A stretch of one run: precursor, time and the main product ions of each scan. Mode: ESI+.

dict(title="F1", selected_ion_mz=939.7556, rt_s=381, mzs=np.array([321.211, 339.222, 340.225, 345.239, 357.232, 358.237, 375.242, 376.245, 639.488, 640.491, 641.493]), intensities=np.array([88, 385, 79, 99, 435, 80, 181, 39, 999, 372, 78]))

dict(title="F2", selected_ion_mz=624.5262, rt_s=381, mzs=np.array([323.257, 324.260, 325.264, 622.029]), intensities=np.array([999, 191, 24, 263]))

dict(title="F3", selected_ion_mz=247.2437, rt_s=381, mzs=np.array([81.076, 93.073, 95.089, 97.107, 107.089, 109.104, 121.105, 135.122, 149.138, 163.151, 165.169, 177.169, 191.182, 247.245]), intensities=np.array([100, 121, 74, 63, 90, 49, 159, 105, 138, 135, 52, 76, 45, 999]))

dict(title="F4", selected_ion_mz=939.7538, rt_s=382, mzs=np.array([321.212, 339.222, 340.225, 345.239, 357.232, 358.236, 375.242, 376.245, 639.488, 640.491, 641.491]), intensities=np.array([95, 396, 70, 80, 450, 88, 216, 29, 999, 405, 90]))

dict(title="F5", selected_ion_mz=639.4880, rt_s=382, mzs=np.array([321.212, 322.216, 339.139, 339.222, 340.223, 346.273, 357.233, 358.235, 375.242, 376.250, 380.252, 639.487]), intensities=np.array([255, 34, 29, 831, 151, 27, 999, 187, 369, 77, 33, 609]))

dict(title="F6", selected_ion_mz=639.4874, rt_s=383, mzs=np.array([321.211, 322.219, 339.222, 340.224, 341.227, 357.232, 358.189, 358.233, 359.245, 373.227, 375.242, 376.250, 639.486]), intensities=np.array([209, 61, 999, 221, 49, 915, 22, 197, 37, 21, 344, 95, 810]))

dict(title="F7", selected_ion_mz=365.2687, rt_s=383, mzs=np.array([160.120, 227.188, 245.104, 307.055, 308.669, 323.254, 330.219, 341.266, 347.125, 359.274, 362.350, 363.171, 363.358, 365.266]), intensities=np.array([54, 40, 35, 45, 35, 85, 47, 49, 45, 47, 65, 58, 113, 999]))

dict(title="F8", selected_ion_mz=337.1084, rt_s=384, mzs=np.array([120.963, 132.961, 147.118, 147.895, 155.065, 185.088, 194.843, 213.117, 296.328, 301.159, 321.211, 333.918, 335.158, 337.106]), intensities=np.array([50, 52, 52, 57, 47, 47, 67, 50, 57, 94, 119, 72, 94, 999]))

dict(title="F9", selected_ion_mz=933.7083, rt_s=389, mzs=np.array([337.206, 338.208, 343.223, 355.217, 356.221, 373.227, 374.230, 635.457, 636.460, 637.464, 641.471]), intensities=np.array([113, 27, 333, 536, 91, 348, 69, 999, 390, 93, 37]))

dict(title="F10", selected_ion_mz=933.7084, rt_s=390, mzs=np.array([337.206, 338.208, 343.223, 355.217, 356.220, 373.227, 374.231, 635.456, 636.461, 637.463, 641.473]), intensities=np.array([100, 23, 311, 452, 86, 291, 48, 999, 374, 93, 31]))

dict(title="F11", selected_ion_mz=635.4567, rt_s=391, mzs=np.array([195.077, 275.205, 321.241, 337.108, 337.208, 338.272, 355.218, 356.220, 373.228, 374.232, 375.193, 377.216, 396.245, 635.461]), intensities=np.array([32, 35, 57, 151, 274, 67, 999, 282, 587, 134, 36, 42, 33, 477]))

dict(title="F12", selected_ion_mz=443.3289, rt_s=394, mzs=np.array([86.102, 120.085, 121.076, 121.106, 136.079, 165.094, 175.150, 182.082, 195.182, 355.208, 366.256, 398.199, 423.363, 441.380]), intensities=np.array([544, 533, 488, 455, 599, 399, 477, 377, 500, 377, 577, 399, 688, 999]))

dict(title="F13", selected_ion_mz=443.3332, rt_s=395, mzs=np.array([112.092, 120.085, 151.119, 155.016, 163.157, 166.089, 201.173, 247.210, 285.085, 402.710, 423.355, 438.265, 441.378, 443.334]), intensities=np.array([64, 202, 92, 80, 90, 153, 75, 92, 64, 73, 82, 77, 236, 999]))

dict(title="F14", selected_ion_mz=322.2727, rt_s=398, mzs=np.array([118.093, 149.136, 153.123, 177.164, 205.009, 258.186, 283.262, 296.295, 297.752, 301.673, 308.683, 315.151, 322.271]), intensities=np.array([34, 27, 54, 28, 37, 22, 38, 27, 34, 28, 44, 29, 999]))

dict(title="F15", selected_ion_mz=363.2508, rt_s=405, mzs=np.array([126.071, 131.004, 135.120, 158.960, 184.075, 214.146, 214.975, 249.079, 257.035, 315.142, 329.238, 333.314, 343.221, 361.264]), intensities=np.array([999, 657, 742, 742, 628, 742, 685, 828, 742, 771, 771, 628, 685, 713]))

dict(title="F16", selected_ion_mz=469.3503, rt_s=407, mzs=np.array([115.039, 116.045, 140.076, 149.017, 169.031, 207.155, 302.201, 399.172, 402.222, 406.818, 428.324, 450.243, 467.226, 469.351]), intensities=np.array([53, 37, 72, 40, 41, 40, 41, 38, 38, 40, 64, 44, 48, 999]))

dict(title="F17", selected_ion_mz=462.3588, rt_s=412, mzs=np.array([197.136, 281.059, 284.194, 285.010, 323.266, 401.244, 402.236, 419.211, 423.679, 443.341, 460.400, 460.442, 460.761, 462.354]), intensities=np.array([64, 89, 60, 58, 72, 68, 77, 60, 66, 60, 72, 70, 62, 999]))

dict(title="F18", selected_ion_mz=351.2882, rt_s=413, mzs=np.array([109.105, 181.089, 184.072, 185.156, 222.149, 233.229, 241.119, 288.081, 293.283, 303.182, 311.299, 335.302, 343.295, 351.289]), intensities=np.array([62, 53, 82, 71, 62, 51, 51, 58, 167, 107, 173, 67, 62, 999]))

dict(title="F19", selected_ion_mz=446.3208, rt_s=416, mzs=np.array([123.047, 128.070, 136.078, 137.081, 165.059, 166.056, 166.092, 182.084, 265.251, 371.048, 400.328, 444.272, 444.368, 446.327]), intensities=np.array([136, 109, 419, 155, 354, 118, 112, 999, 174, 102, 118, 102, 127, 180]))

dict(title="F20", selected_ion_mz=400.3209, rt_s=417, mzs=np.array([95.089, 107.095, 121.067, 131.081, 138.095, 147.116, 173.101, 311.303, 350.211, 365.974, 370.003, 398.279, 398.325, 400.326]), intensities=np.array([68, 84, 554, 68, 342, 72, 72, 123, 77, 72, 75, 156, 123, 999]))

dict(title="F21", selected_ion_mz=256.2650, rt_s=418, mzs=np.array([85.033, 85.107, 88.082, 97.107, 107.089, 109.105, 115.081, 125.100, 135.122, 139.116, 149.130, 219.209, 237.222, 256.266]), intensities=np.array([52, 53, 76, 104, 81, 47, 60, 54, 40, 43, 40, 65, 74, 999]))

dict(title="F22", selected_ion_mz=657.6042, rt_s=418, mzs=np.array([95.091, 143.111, 163.148, 167.146, 180.191, 199.178, 241.210, 268.294, 275.278, 293.284, 311.295, 312.302, 520.514, 641.495]), intensities=np.array([60, 58, 130, 72, 64, 66, 62, 68, 78, 144, 999, 197, 60, 109]))

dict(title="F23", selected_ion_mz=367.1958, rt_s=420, mzs=np.array([76.045, 86.101, 109.107, 121.106, 132.106, 135.119, 163.152, 189.049, 251.103, 291.263, 329.150, 329.254, 348.194, 367.194]), intensities=np.array([47, 252, 39, 45, 397, 52, 51, 39, 40, 39, 54, 50, 44, 999]))

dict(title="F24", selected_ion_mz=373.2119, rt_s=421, mzs=np.array([84.093, 112.054, 120.088, 132.016, 162.069, 166.087, 201.123, 210.003, 223.064, 229.074, 277.777, 297.770, 319.167, 373.213]), intensities=np.array([53, 46, 172, 67, 58, 90, 49, 46, 65, 70, 67, 67, 53, 999]))

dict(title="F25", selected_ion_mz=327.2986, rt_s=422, mzs=np.array([81.074, 119.087, 121.106, 123.121, 131.089, 145.107, 173.137, 175.146, 187.112, 187.148, 201.165, 247.178, 273.193, 273.269]), intensities=np.array([679, 733, 559, 453, 945, 453, 506, 999, 626, 533, 879, 653, 586, 506]))

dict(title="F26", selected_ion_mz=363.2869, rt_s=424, mzs=np.array([75.046, 95.061, 117.983, 123.981, 133.076, 226.947, 317.200, 333.329, 341.220, 345.321, 353.167, 360.658, 361.183, 363.287]), intensities=np.array([53, 35, 41, 50, 35, 57, 43, 121, 59, 51, 35, 40, 63, 999]))

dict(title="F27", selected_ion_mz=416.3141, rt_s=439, mzs=np.array([83.090, 86.100, 104.057, 120.084, 133.037, 135.121, 140.071, 150.062, 151.064, 166.089, 304.306, 366.288, 414.304, 416.314]), intensities=np.array([25, 33, 118, 66, 72, 29, 35, 271, 31, 100, 24, 26, 108, 999]))

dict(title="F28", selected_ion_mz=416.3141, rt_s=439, mzs=np.array([97.105, 104.058, 120.085, 133.035, 140.072, 150.062, 151.061, 166.088, 366.304, 367.310, 396.292, 414.304, 414.370, 416.316]), intensities=np.array([40, 326, 80, 261, 86, 999, 98, 62, 115, 40, 58, 219, 45, 958]))

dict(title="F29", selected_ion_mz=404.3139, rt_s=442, mzs=np.array([118.089, 120.085, 121.069, 121.089, 122.069, 146.107, 150.062, 166.089, 184.074, 205.206, 289.263, 402.338, 402.376, 404.312]), intensities=np.array([496, 220, 627, 144, 157, 92, 129, 802, 107, 100, 115, 837, 144, 999]))

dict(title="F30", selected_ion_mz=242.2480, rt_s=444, mzs=np.array([85.107, 95.092, 98.098, 145.078, 171.991, 197.147, 209.141, 242.252]), intensities=np.array([51, 70, 46, 63, 58, 80, 56, 999]))

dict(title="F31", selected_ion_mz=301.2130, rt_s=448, mzs=np.array([83.088, 85.104, 89.063, 97.105, 163.151, 239.239, 240.242, 257.250, 258.251, 259.253, 260.257, 275.259, 276.263, 301.212]), intensities=np.array([13, 18, 22, 13, 14, 23, 59, 34, 231, 42, 24, 18, 64, 999]))

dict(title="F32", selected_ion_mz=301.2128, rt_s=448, mzs=np.array([81.074, 85.108, 95.089, 103.080, 109.107, 185.165, 240.241, 241.251, 257.249, 258.253, 259.255, 275.261, 276.265, 301.213]), intensities=np.array([10, 12, 31, 16, 25, 11, 44, 26, 21, 212, 37, 25, 25, 999]))

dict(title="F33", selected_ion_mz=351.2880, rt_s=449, mzs=np.array([116.997, 122.076, 163.074, 177.013, 179.089, 205.960, 241.262, 258.066, 292.172, 308.281, 331.227, 346.816, 349.272, 351.287]), intensities=np.array([7, 6, 8, 13, 9, 10, 9, 6, 6, 6, 11, 7, 15, 999]))

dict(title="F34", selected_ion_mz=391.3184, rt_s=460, mzs=np.array([85.030, 86.100, 95.090, 138.095, 269.086, 316.311, 321.089, 363.217, 367.177, 376.795, 389.193, 389.300, 389.404, 391.320]), intensities=np.array([7, 21, 7, 6, 8, 10, 7, 6, 6, 8, 14, 84, 8, 999]))

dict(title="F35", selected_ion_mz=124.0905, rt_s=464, mzs=np.array([99.956, 116.978, 124.090]), intensities=np.array([50, 64, 999]))

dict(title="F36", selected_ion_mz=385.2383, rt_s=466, mzs=np.array([83.092, 85.107, 114.094, 118.090, 132.101, 192.040, 232.913, 316.248, 336.320, 338.343, 342.317, 349.175, 381.660, 385.236]), intensities=np.array([161, 67, 88, 999, 82, 82, 88, 64, 73, 313, 62, 67, 59, 791]))

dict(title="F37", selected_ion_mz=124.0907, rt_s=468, mzs=np.array([84.058, 115.966, 124.090]), intensities=np.array([48, 37, 999]))

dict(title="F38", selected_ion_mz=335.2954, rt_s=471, mzs=np.array([80.952, 95.089, 109.104, 135.125, 149.127, 157.008, 178.117, 195.139, 200.957, 253.226, 317.297, 333.164, 333.201, 335.300]), intensities=np.array([185, 168, 235, 193, 185, 260, 210, 193, 201, 210, 185, 176, 201, 999]))

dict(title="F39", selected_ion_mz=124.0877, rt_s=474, mzs=np.array([107.067, 115.970, 116.976, 124.090]), intensities=np.array([27, 31, 65, 999]))

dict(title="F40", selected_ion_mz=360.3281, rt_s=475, mzs=np.array([80.955, 82.949, 90.978, 105.075, 122.058, 122.100, 123.097, 130.045, 162.918, 188.089, 217.182, 257.214, 275.006, 360.328]), intensities=np.array([55, 62, 76, 282, 110, 241, 84, 69, 76, 62, 57, 60, 91, 999]))

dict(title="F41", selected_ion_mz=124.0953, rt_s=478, mzs=np.array([82.072, 96.050, 115.966, 124.092]), intensities=np.array([44, 57, 31, 999]))

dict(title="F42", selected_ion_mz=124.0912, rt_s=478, mzs=np.array([83.067, 116.975, 124.090]), intensities=np.array([61, 66, 999]))

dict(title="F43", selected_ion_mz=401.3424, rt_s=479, mzs=np.array([86.098, 95.089, 132.105, 133.107, 145.100, 157.106, 208.220, 285.263, 383.242, 383.329, 399.205, 399.312, 399.370, 401.341]), intensities=np.array([37, 41, 122, 34, 30, 30, 28, 32, 34, 43, 44, 44, 61, 999]))

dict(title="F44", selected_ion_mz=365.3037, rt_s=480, mzs=np.array([158.969, 163.114, 199.178, 249.831, 252.871, 309.308, 320.868, 323.113, 349.138, 350.183, 362.795, 363.303, 363.390, 365.306]), intensities=np.array([67, 112, 99, 70, 65, 60, 62, 60, 73, 80, 78, 78, 83, 999]))

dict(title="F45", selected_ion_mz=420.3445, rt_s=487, mzs=np.array([123.084, 132.105, 143.084, 155.014, 175.065, 181.153, 205.130, 216.922, 219.213, 233.183, 244.071, 338.190, 418.353, 420.349]), intensities=np.array([94, 110, 84, 165, 81, 126, 110, 84, 84, 81, 81, 78, 242, 999]))

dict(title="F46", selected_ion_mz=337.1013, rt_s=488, mzs=np.array([128.949, 163.096, 169.031, 184.898, 190.990, 296.150, 298.313, 321.239, 321.321, 335.143, 335.223, 337.106]), intensities=np.array([33, 39, 30, 72, 39, 61, 478, 50, 41, 43, 30, 999]))

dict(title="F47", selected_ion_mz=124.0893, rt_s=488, mzs=np.array([82.066, 83.066, 96.041, 107.063, 115.972, 124.090]), intensities=np.array([31, 29, 29, 59, 29, 999]))

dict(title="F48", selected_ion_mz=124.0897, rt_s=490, mzs=np.array([123.094, 124.044, 124.090]), intensities=np.array([121, 31, 999]))

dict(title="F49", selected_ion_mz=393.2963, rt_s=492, mzs=np.array([86.105, 113.137, 130.029, 149.028, 177.035, 184.075, 189.163, 225.045, 257.071, 262.259, 353.161, 382.695, 391.169, 393.300]), intensities=np.array([110, 81, 78, 999, 123, 126, 81, 169, 81, 94, 84, 91, 104, 633]))

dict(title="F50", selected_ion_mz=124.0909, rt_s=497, mzs=np.array([84.048, 108.034, 116.973, 124.091]), intensities=np.array([43, 24, 29, 999]))

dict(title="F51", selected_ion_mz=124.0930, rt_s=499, mzs=np.array([83.064, 97.081, 115.967, 124.091]), intensities=np.array([38, 19, 17, 999]))

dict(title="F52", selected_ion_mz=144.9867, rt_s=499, mzs=np.array([86.102, 117.964, 121.970, 129.030, 131.965, 135.979, 144.985]), intensities=np.array([73, 46, 999, 50, 194, 52, 456]))

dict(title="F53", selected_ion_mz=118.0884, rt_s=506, mzs=np.array([76.942, 94.948, 104.941, 118.089]), intensities=np.array([36, 82, 33, 999]))

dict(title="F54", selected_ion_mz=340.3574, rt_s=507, mzs=np.array([88.082, 151.146, 184.890, 193.890, 227.054, 229.048, 274.822, 275.080, 300.711, 310.868, 315.044, 338.105, 340.361]), intensities=np.array([152, 48, 40, 50, 48, 48, 48, 38, 40, 42, 40, 125, 999]))

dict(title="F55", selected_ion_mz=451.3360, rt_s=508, mzs=np.array([90.980, 111.120, 138.137, 156.050, 157.034, 199.058, 200.057, 201.073, 270.314, 321.316, 326.287, 434.439, 443.743, 451.335]), intensities=np.array([70, 70, 63, 108, 63, 621, 219, 252, 111, 78, 113, 70, 75, 999]))

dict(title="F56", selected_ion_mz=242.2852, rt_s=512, mzs=np.array([86.109, 131.976, 163.149, 179.982, 200.088, 210.885]), intensities=np.array([628, 599, 542, 628, 457, 999]))

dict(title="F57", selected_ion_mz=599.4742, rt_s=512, mzs=np.array([91.062, 97.110, 194.096, 263.264, 279.240, 285.811, 304.272, 319.225, 322.240, 369.356, 384.750, 597.255, 597.454, 599.466]), intensities=np.array([45, 36, 35, 41, 42, 35, 54, 109, 36, 37, 38, 40, 49, 999]))

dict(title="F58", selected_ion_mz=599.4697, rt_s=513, mzs=np.array([133.108, 184.885, 189.132, 233.234, 270.142, 279.235, 319.222, 321.188, 321.240, 414.765, 581.465, 596.594, 597.450, 599.464]), intensities=np.array([21, 21, 23, 26, 30, 47, 73, 23, 78, 22, 48, 56, 30, 999]))

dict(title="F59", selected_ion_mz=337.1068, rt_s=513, mzs=np.array([81.078, 163.072, 228.130, 238.894, 308.903, 335.186, 335.253, 337.108]), intensities=np.array([67, 44, 38, 42, 42, 90, 50, 999]))

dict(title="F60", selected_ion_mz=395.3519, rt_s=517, mzs=np.array([80.952, 87.054, 90.985, 121.031, 132.108, 168.154, 210.164, 215.070, 226.949, 299.075, 311.188, 325.692, 393.222, 395.355]), intensities=np.array([62, 73, 88, 88, 144, 73, 94, 65, 103, 82, 68, 82, 88, 999]))

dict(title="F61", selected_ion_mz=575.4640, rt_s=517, mzs=np.array([79.066, 83.053, 90.983, 130.057, 181.002, 185.097, 190.911, 295.220, 296.151, 321.242, 571.389, 573.367, 573.498, 575.460]), intensities=np.array([124, 89, 89, 102, 105, 83, 86, 95, 99, 127, 121, 124, 379, 999]))

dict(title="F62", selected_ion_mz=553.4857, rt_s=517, mzs=np.array([83.095, 97.106, 111.120, 207.176, 245.226, 255.233, 263.241, 282.280, 284.813, 298.349, 447.734, 550.488, 550.629, 551.629]), intensities=np.array([90, 180, 216, 86, 80, 71, 105, 88, 88, 84, 80, 75, 999, 743]))

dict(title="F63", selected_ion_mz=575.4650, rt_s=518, mzs=np.array([87.047, 206.976, 258.168, 295.225, 321.248, 341.300, 429.351, 465.412, 532.992, 534.757, 559.483, 573.363, 573.498, 575.465]), intensities=np.array([23, 22, 17, 133, 32, 19, 22, 25, 17, 22, 30, 26, 58, 999]))

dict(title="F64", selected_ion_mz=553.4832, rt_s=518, mzs=np.array([81.073, 97.104, 111.121, 153.167, 161.136, 237.225, 245.227, 255.234, 263.240, 264.243, 281.252, 550.447, 550.632, 551.631]), intensities=np.array([159, 306, 182, 254, 244, 218, 331, 429, 778, 218, 496, 193, 999, 437]))

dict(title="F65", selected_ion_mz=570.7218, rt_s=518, mzs=np.array([135.078, 157.108, 219.220, 274.939, 295.227, 300.291, 303.229, 304.841, 430.269, 445.786, 538.181, 539.437, 568.565, 570.721]), intensities=np.array([95, 115, 95, 98, 287, 138, 128, 132, 98, 115, 111, 128, 135, 999]))

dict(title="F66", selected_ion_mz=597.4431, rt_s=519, mzs=np.array([107.968, 158.968, 300.256, 300.294, 301.221, 317.211, 318.212, 319.222, 343.221, 482.858, 553.479, 577.586, 595.437, 597.446]), intensities=np.array([95, 144, 92, 89, 89, 625, 89, 123, 129, 98, 110, 110, 120, 999]))

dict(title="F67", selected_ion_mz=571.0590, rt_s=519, mzs=np.array([168.068, 256.233, 293.205, 295.226, 321.240, 332.085, 343.143, 452.979, 458.303, 504.449, 568.563, 568.593, 569.399, 571.064]), intensities=np.array([173, 225, 208, 785, 704, 191, 277, 173, 167, 444, 248, 248, 208, 999]))

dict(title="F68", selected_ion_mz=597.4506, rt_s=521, mzs=np.array([81.081, 184.890, 226.958, 264.280, 299.191, 315.193, 317.210, 343.221, 344.232, 347.790, 357.148, 558.589, 577.585, 597.451]), intensities=np.array([76, 121, 141, 90, 109, 151, 216, 260, 95, 72, 67, 90, 86, 999]))

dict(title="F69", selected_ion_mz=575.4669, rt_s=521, mzs=np.array([111.125, 125.133, 293.207, 294.214, 295.223, 321.240, 322.248, 340.044, 347.798, 490.897, 504.445, 573.358, 573.449, 575.466]), intensities=np.array([28, 26, 57, 32, 42, 129, 39, 27, 24, 25, 25, 36, 440, 999]))

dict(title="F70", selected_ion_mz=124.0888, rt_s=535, mzs=np.array([115.968, 124.091]), intensities=np.array([15, 999]))

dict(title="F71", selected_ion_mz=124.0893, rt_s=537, mzs=np.array([83.065, 84.053, 107.064, 124.090]), intensities=np.array([16, 16, 21, 999]))

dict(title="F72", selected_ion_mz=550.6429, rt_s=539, mzs=np.array([85.108, 87.086, 225.222, 231.219, 243.952, 251.262, 262.257, 282.280, 298.348, 299.354, 368.370, 517.498, 547.395, 547.514]), intensities=np.array([239, 203, 304, 188, 384, 282, 550, 427, 999, 282, 203, 217, 239, 384]))

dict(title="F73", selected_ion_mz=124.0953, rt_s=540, mzs=np.array([83.066]), intensities=np.array([999]))

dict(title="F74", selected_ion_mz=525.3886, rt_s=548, mzs=np.array([184.887, 190.904, 208.919, 245.155, 284.815, 296.888, 306.276, 325.214, 326.221, 354.694, 467.351, 522.608, 523.602, 525.393]), intensities=np.array([100, 470, 182, 491, 95, 87, 90, 364, 179, 90, 122, 185, 228, 999]))

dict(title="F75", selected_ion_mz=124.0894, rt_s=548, mzs=np.array([83.067, 84.054, 108.052, 124.090]), intensities=np.array([35, 16, 13, 999]))

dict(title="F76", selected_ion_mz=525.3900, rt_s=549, mzs=np.array([101.072, 184.889, 190.907, 191.905, 220.081, 245.152, 246.157, 325.213, 326.214, 366.241, 522.597, 523.344, 523.604, 525.392]), intensities=np.array([28, 27, 61, 37, 28, 369, 50, 519, 109, 28, 90, 27, 43, 999]))

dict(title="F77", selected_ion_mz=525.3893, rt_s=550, mzs=np.array([89.069, 90.980, 184.889, 188.909, 190.903, 231.943, 244.864, 245.119, 245.150, 246.148, 325.212, 326.215, 522.568, 525.392]), intensities=np.array([31, 38, 62, 44, 73, 31, 33, 29, 243, 51, 408, 47, 33, 999]))

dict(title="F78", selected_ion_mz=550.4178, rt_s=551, mzs=np.array([121.104, 133.105, 145.103, 159.123, 171.119, 182.107, 225.168, 275.177, 282.282, 298.345, 382.978, 458.352, 547.351, 550.415]), intensities=np.array([339, 200, 251, 256, 256, 186, 256, 186, 177, 279, 186, 256, 186, 999]))

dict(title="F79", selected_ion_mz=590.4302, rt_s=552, mzs=np.array([80.953, 144.101, 249.024, 252.882, 451.178, 525.396, 532.474, 533.481, 573.487, 587.494, 587.548, 588.375, 588.417, 588.551]), intensities=np.array([519, 83, 83, 119, 88, 234, 293, 156, 91, 153, 999, 122, 99, 602]))

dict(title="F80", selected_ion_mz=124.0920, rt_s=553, mzs=np.array([83.062, 84.060, 100.953, 107.067, 115.968, 124.091]), intensities=np.array([19, 9, 10, 10, 16, 999]))

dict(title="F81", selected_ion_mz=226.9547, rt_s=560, mzs=np.array([90.981, 91.982, 116.975, 117.981, 119.980, 134.967, 137.986, 140.996, 145.961, 158.966, 161.970, 163.970, 179.975, 184.970]), intensities=np.array([999, 91, 84, 55, 65, 84, 65, 100, 120, 986, 71, 71, 52, 84]))

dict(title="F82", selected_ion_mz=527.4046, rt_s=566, mzs=np.array([88.051, 190.881, 190.908, 226.917, 226.946, 245.146, 250.253, 264.270, 317.051, 327.231, 369.245, 524.597, 525.363, 527.403]), intensities=np.array([89, 92, 117, 83, 122, 306, 370, 200, 100, 495, 100, 89, 345, 999]))

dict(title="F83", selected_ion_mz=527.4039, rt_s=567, mzs=np.array([238.251, 245.146, 246.158, 250.254, 251.260, 264.271, 268.267, 327.183, 327.226, 328.229, 506.489, 507.497, 525.342, 527.405]), intensities=np.array([98, 115, 64, 356, 127, 136, 89, 83, 478, 88, 174, 133, 140, 999]))

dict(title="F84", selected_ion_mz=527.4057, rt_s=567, mzs=np.array([245.149, 246.152, 250.254, 251.255, 264.268, 265.273, 268.268, 327.228, 328.236, 488.489, 506.496, 507.448, 507.496, 527.404]), intensities=np.array([227, 58, 450, 122, 113, 57, 88, 347, 51, 52, 277, 54, 181, 999]))

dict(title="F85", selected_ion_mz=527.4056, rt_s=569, mzs=np.array([245.118, 245.146, 246.154, 250.248, 264.097, 298.941, 327.129, 327.226, 328.236, 411.304, 488.478, 506.504, 508.506, 527.411]), intensities=np.array([47, 136, 61, 72, 47, 43, 56, 403, 63, 41, 48, 41, 49, 999]))

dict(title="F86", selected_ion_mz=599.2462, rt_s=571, mzs=np.array([146.912, 162.913, 164.898, 245.152, 282.273, 320.211, 321.244, 329.225, 519.491, 528.407, 531.253, 550.262, 596.381, 596.609]), intensities=np.array([183, 196, 163, 196, 176, 268, 999, 229, 222, 392, 163, 229, 353, 229]))

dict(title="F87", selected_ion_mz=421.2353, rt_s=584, mzs=np.array([146.985, 180.992, 221.057, 304.302, 314.986, 321.118, 321.145, 329.186, 352.814, 377.194, 378.211, 419.212, 421.241]), intensities=np.array([149, 51, 62, 69, 62, 131, 154, 64, 51, 44, 51, 44, 999]))

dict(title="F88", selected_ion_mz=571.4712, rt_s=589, mzs=np.array([143.088, 154.124, 158.968, 189.048, 200.954, 268.256, 284.817, 303.233, 304.239, 412.330, 568.558, 569.449, 569.562, 571.473]), intensities=np.array([80, 85, 236, 71, 77, 83, 68, 151, 111, 65, 80, 68, 74, 999]))

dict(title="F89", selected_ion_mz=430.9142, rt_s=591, mzs=np.array([90.982, 137.081, 158.966, 205.054, 226.953, 227.035, 294.154, 295.130, 297.862, 362.924, 428.307, 429.270, 429.331, 429.411]), intensities=np.array([254, 78, 701, 102, 999, 132, 81, 91, 112, 95, 152, 417, 135, 125]))

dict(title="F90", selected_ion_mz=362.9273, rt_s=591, mzs=np.array([90.982, 135.098, 137.060, 149.110, 158.943, 158.966, 163.078, 215.041, 226.887, 226.952, 229.794, 293.121, 318.179, 361.152]), intensities=np.array([524, 71, 57, 50, 47, 798, 38, 57, 78, 999, 54, 38, 52, 87]))

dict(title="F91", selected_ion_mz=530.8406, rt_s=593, mzs=np.array([90.981, 158.965, 226.952, 256.971, 273.980, 277.197, 294.939, 362.929, 365.414, 460.881, 486.952, 486.988, 528.364, 529.025]), intensities=np.array([110, 314, 999, 71, 67, 65, 145, 75, 59, 63, 69, 61, 67, 94]))

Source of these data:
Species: Homo sapiens
MS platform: impact
Preparation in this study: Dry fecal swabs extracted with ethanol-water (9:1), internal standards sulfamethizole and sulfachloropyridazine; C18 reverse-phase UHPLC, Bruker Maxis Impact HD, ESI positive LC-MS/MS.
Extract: ethanol-water (9:1)
Material: feces
Clinical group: healthy
Method: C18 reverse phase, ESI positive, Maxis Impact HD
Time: day 18
Project: Malawi Legume Study
MassIVE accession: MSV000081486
